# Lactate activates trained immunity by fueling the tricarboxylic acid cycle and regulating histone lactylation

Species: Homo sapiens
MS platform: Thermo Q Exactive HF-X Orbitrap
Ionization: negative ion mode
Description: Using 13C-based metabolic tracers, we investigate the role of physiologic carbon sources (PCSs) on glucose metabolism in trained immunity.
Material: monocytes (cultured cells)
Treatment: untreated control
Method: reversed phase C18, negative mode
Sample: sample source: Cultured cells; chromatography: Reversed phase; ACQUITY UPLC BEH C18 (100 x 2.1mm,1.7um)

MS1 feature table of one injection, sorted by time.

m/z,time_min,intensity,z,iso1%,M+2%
743.4922,12.32,1.0e4,-,-,-
770.5602,12.32,8.7e3,-,-,-
873.5178,12.32,7.4e3,-,-,-
674.5177,12.32,6.6e3,-,-,-
807.6289,12.32,6.2e3,-,-,-
687.5840,12.32,5.8e3,-,-,-
810.5126,12.32,5.3e3,-,-,-
919.5954,12.32,5.2e3,-,-,-
878.5208,12.32,4.6e3,-,-,-
955.8072,12.32,3.6e3,-,-,-
661.5578,12.32,3.4e3,-,-,-
736.4963,12.35,3.1e4,1,44,-
810.5328,12.35,3.1e4,1,42,-
904.5380,12.35,2.8e4,1,54,-
868.5764,12.35,2.7e4,1,59,-
830.5489,12.35,2.2e4,1,49,-
816.5476,12.35,2.2e4,1,48,-
753.5506,12.35,2.1e4,-,-,-
664.5119,12.35,2.0e4,1,23,-
647.5415,12.35,1.3e4,-,-,-
942.7945,12.35,1.3e4,1,38,-
764.5847,12.35,1.3e4,-,-,-
749.5855,12.35,1.2e4,-,-,-
721.5518,12.35,1.2e4,-,-,-
745.4609,12.35,1.1e4,-,-,-
691.5070,12.35,1.1e4,-,-,-
987.7966,12.35,8.5e3,-,-,-
714.5121,12.35,7.2e3,-,-,-
749.5484,12.35,7.1e3,-,-,-
916.5372,12.35,5.3e3,-,-,-
890.5219,12.35,5.2e3,-,-,-
801.4739,12.35,5.0e3,-,-,-
734.5916,12.35,4.0e3,-,-,-
840.6087,12.35,3.7e3,-,-,-
819.6445,12.35,3.7e3,-,-,-
811.4593,12.35,3.2e3,-,-,-
830.5598,12.38,2.5e4,-,-,-
854.5607,12.38,1.9e4,1,45,-
997.8713,12.38,9.9e3,-,-,-
884.5687,12.38,7.7e3,-,-,-
860.5083,12.38,6.6e3,-,-,-
684.4301,12.38,5.3e3,-,-,-
777.5990,12.38,5.2e3,-,-,-
641.3796,12.38,4.2e3,-,-,-
939.7191,12.40,3.1e4,-,-,-
973.5288,12.40,9.8e3,-,-,-
814.4851,12.40,7.1e3,-,-,-
972.5273,12.40,6.6e3,-,-,-
830.6432,12.42,2.6e4,-,-,-
736.5710,12.42,1.7e4,-,-,-
685.5228,12.42,1.4e4,1,43,-
1000.5570,12.42,1.3e4,1,45,-
754.5543,12.42,9.7e3,1,39,-
722.4874,12.42,9.4e3,-,-,-
782.5040,12.42,8.9e3,-,-,-
673.5684,12.42,8.5e3,-,-,-
914.5574,12.42,8.4e3,-,-,-
956.5432,12.42,7.1e3,-,-,-
647.5304,12.42,6.6e3,-,-,-
976.5280,12.42,4.8e3,-,-,-
992.5703,12.42,4.5e3,-,-,-
763.5545,12.42,4.3e3,-,-,-
832.5163,12.45,2.4e4,1,55,-
858.4917,12.45,1.9e4,1,57,-
1034.5583,12.45,1.8e4,1,52,-
908.5703,12.45,1.6e4,1,31,-
694.4875,12.45,1.3e4,1,59,-
946.5869,12.45,1.3e4,1,74,-
764.4922,12.45,1.3e4,1,56,-
888.5523,12.45,1.2e4,-,-,-
782.5396,12.45,1.2e4,-,-,-
697.5242,12.45,1.2e4,-,-,-
818.5978,12.45,1.0e4,1,51,-
815.6331,12.45,1.0e4,1,36,-
671.4698,12.45,8.1e3,1,61,-
765.5794,12.45,7.2e3,-,-,-
780.4776,12.45,6.3e3,-,-,-
926.4815,12.45,5.6e3,-,-,-
824.0293,12.45,5.1e3,-,-,-
978.5751,12.45,4.4e3,-,-,-
897.5732,12.48,2.3e4,-,-,-
927.5421,12.48,1.8e4,1,55,-
742.5080,12.48,1.1e4,1,41,-
898.4862,12.48,9.7e3,-,-,-
722.5479,12.48,9.6e3,-,-,-
653.4809,12.48,4.4e3,-,-,-
836.5149,12.51,3.1e4,1,42,-
662.5766,12.51,2.2e4,-,-,-
946.5471,12.51,1.7e4,1,53,-
892.5388,12.51,1.5e4,1,49,-
976.4972,12.51,1.0e4,1,56,-
903.5068,12.51,9.3e3,-,-,-
939.5270,12.51,9.1e3,1,71,-
870.5039,12.51,9.0e3,1,41,-
755.5124,12.51,8.6e3,-,-,-
807.5238,12.51,7.3e3,-,-,-
847.5894,12.51,6.6e3,-,-,-
758.5413,12.51,5.3e3,-,-,-
661.5458,12.51,4.6e3,-,-,-
808.5209,12.54,1.8e4,-,-,-
772.5877,12.54,1.6e4,-,-,-
953.5613,12.54,1.4e4,-,-,-
792.5238,12.54,1.2e4,1,28,-
964.5562,12.54,1.1e4,1,46,-
918.4660,12.54,9.2e3,1,52,-
784.5371,12.54,7.4e3,-,-,-
827.5601,12.54,6.5e3,-,-,-
856.4957,12.54,4.9e3,-,-,-
883.5956,12.54,4.5e3,-,-,-
757.5224,12.54,4.3e3,-,-,-
886.5873,12.56,3.0e4,1,50,-
741.4770,12.56,1.0e4,-,-,-
803.5125,12.57,1.5e4,-,-,-
869.5302,12.57,7.6e3,-,-,-
721.5783,12.57,6.0e3,-,-,-
766.6423,12.57,5.6e3,-,-,-
900.5058,12.57,3.9e3,-,-,-
697.4445,12.57,3.5e3,-,-,-
776.5468,12.59,2.4e4,-,-,-
808.5567,12.59,2.3e4,1,60,-
899.5359,12.59,2.2e4,1,74,-
853.6491,12.59,1.1e4,1,48,-
844.5532,12.59,8.6e3,-,-,-
773.5914,12.59,7.8e3,-,-,-
768.5272,12.59,6.5e3,1,77,-
846.5730,12.59,5.0e3,-,-,-
712.4967,12.59,4.7e3,-,-,-
792.4889,12.59,4.6e3,-,-,-
816.5218,12.61,2.2e4,-,-,-
735.5391,12.61,1.8e4,1,44,-
708.5675,12.61,4.7e3,-,-,-
787.5570,12.61,4.4e3,-,-,-
740.4919,12.61,3.5e3,-,-,-
772.1435,12.61,3.4e3,-,-,-
839.5103,12.61,3.2e3,-,-,-
879.5086,12.65,2.0e4,1,51,-
902.5278,12.65,1.0e4,-,-,-
772.4181,12.65,6.1e3,-,-,-
882.5930,12.65,5.5e3,-,-,-
947.5115,12.65,4.9e3,-,-,-
721.4864,12.65,4.9e3,-,-,-
828.4885,12.65,4.4e3,-,-,-
734.5372,12.65,4.2e3,-,-,-
832.5547,12.67,2.3e4,1,59,-
880.5392,12.67,1.3e4,1,73,-
894.5929,12.67,1.2e4,1,59,-
996.5609,12.67,9.9e3,1,69,-
762.4795,12.67,7.4e3,-,-,-
971.5113,12.67,5.8e3,-,-,-
753.5128,12.67,5.3e3,-,-,-
661.5556,12.67,3.5e3,-,-,-
737.5171,12.69,3.1e4,-,-,-
812.5289,12.69,1.3e4,1,64,-
893.5601,12.69,8.1e3,-,-,-
810.5332,12.69,7.0e3,-,-,-
845.5564,12.69,4.9e3,-,-,-
875.5335,12.69,4.3e3,-,-,-
669.4549,12.71,2.3e4,1,40,-
927.5422,12.71,1.5e4,1,50,-
659.4255,12.71,1.4e4,1,42,-
871.5766,12.71,7.1e3,-,-,-
779.5680,12.71,6.2e3,-,-,-
659.5165,12.71,5.8e3,-,-,-
846.5342,12.71,5.0e3,-,-,-
834.5127,12.71,3.5e3,-,-,-
820.5512,12.71,3.2e3,-,-,-
795.6012,12.71,3.1e3,-,-,-
776.5656,12.73,1.3e4,1,68,-
842.5027,12.73,9.3e3,1,39,-
837.4980,12.73,7.7e3,-,-,-
857.5183,12.73,5.4e3,-,-,-
846.5949,12.73,4.7e3,-,-,-
759.5038,12.74,1.2e4,-,-,-
870.5332,12.74,5.6e3,-,-,-
759.6234,12.74,4.0e3,-,-,-
747.5412,12.77,1.8e4,-,-,-
973.5293,12.77,1.3e4,1,78,-
872.5802,12.77,7.7e3,-,-,-
988.7993,12.77,5.6e3,-,-,-
777.5968,12.77,4.0e3,-,-,-
734.5908,12.77,3.7e3,-,-,-
705.5204,12.77,3.0e3,-,-,-
766.5461,12.79,2.9e4,1,49,-
988.5568,12.79,2.8e4,1,48,-
768.5619,12.79,2.7e4,1,54,-
806.5017,12.79,2.5e4,1,52,-
901.5501,12.79,2.4e4,-,-,-
719.5183,12.79,2.3e4,1,45,-
818.5364,12.79,2.2e4,-,-,-
855.5096,12.79,1.7e4,-,-,-
800.4921,12.79,1.6e4,1,58,-
861.5521,12.79,1.4e4,-,-,-
657.4550,12.79,1.2e4,-,-,-
934.5483,12.79,1.0e4,-,-,-
843.5632,12.79,1.0e4,-,-,-
820.5914,12.79,9.0e3,-,-,-
912.6000,12.79,8.2e3,-,-,-
783.4814,12.79,7.0e3,-,-,-
938.5774,12.79,6.0e3,-,-,-
872.5107,12.79,5.0e3,-,-,-
